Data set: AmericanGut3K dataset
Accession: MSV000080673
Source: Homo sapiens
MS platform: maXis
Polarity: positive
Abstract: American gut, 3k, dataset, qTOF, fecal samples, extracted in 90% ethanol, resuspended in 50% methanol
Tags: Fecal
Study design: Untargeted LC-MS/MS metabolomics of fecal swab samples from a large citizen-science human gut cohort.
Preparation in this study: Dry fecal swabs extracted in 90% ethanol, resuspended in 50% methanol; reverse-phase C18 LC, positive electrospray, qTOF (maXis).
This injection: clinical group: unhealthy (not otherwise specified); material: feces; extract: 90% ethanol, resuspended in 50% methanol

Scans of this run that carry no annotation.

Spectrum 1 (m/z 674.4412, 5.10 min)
**VERY STRONG** 171.138
**MEDIUM** 89.061 133.086 172.142 177.110 674.444

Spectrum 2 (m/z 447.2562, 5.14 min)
**VERY STRONG** 171.138 447.259
**STRONG** 89.061
**MEDIUM** 87.047 127.111 133.084 155.098 164.106 172.144 175.091 177.112 232.135 251.158 429.111 436.266 444.289 444.749 445.297

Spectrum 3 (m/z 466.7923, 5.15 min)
**VERY STRONG** 171.137
**STRONG** 133.085
**MEDIUM** 127.111 172.142 177.111 197.122 199.132 243.150 254.151 401.130 409.166 413.254 414.163 433.168 451.261 458.278 458.780 465.204

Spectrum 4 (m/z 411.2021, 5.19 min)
**VERY STRONG** 127.039 149.131 349.195 409.232
**STRONG** 90.063 98.981 111.115 125.026 132.965 135.081 160.111 218.916 256.227 334.274 351.196 353.214 355.115 398.155

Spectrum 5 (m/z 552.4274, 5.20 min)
**VERY STRONG** 552.424
**STRONG** 173.129
**MEDIUM** 107.087 119.086 171.137 191.143 210.139 231.173 234.082 371.263 373.211 433.221 493.234 494.243 495.228 549.349 550.316 550.817

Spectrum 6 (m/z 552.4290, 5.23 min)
**VERY STRONG** 552.427
**MEDIUM** 116.067 164.091 171.138 173.132 426.320 433.225 493.232 497.400 549.372 550.307
**WEAK** 89.061 142.025 237.039 252.156 434.077 442.246 510.993

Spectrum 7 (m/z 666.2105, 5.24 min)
**VERY STRONG** 648.198 650.199 666.209
**STRONG** 339.283 357.146 387.140 437.202 438.194 563.150 577.178 649.205 651.198
**MEDIUM** 287.171 343.107 456.130 529.175 592.166 635.171

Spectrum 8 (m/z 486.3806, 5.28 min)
**VERY STRONG** 486.380
**MEDIUM** 93.068 149.134 150.102 155.010 163.109 172.801 283.184 311.264 313.279 315.234 377.087 380.229 403.249 411.236 431.317 442.160 483.746

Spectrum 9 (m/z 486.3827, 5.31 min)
**VERY STRONG** 486.379
**MEDIUM** 88.086 133.102 147.118 213.167 231.179 261.259 312.263 323.169 407.698 425.273 425.329 426.148 427.330 444.140 453.708 467.319 483.250

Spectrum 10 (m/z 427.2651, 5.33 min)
**VERY STRONG** 285.243
**STRONG** 286.244 408.248
**MEDIUM** 155.010 216.063 254.248 287.246 365.208 409.254 427.260

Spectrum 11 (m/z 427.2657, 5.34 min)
**VERY STRONG** 285.241
**STRONG** 408.252
**MEDIUM** 216.061 254.248 286.245 365.213 409.251 427.266
**WEAK** 155.012 198.054

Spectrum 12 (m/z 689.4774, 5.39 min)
**VERY STRONG** 345.241
**STRONG** 346.247 357.148
**MEDIUM** 185.153 358.153 552.527 687.440
**WEAK** 97.068 109.064 161.134 191.144 253.195 375.152 686.429
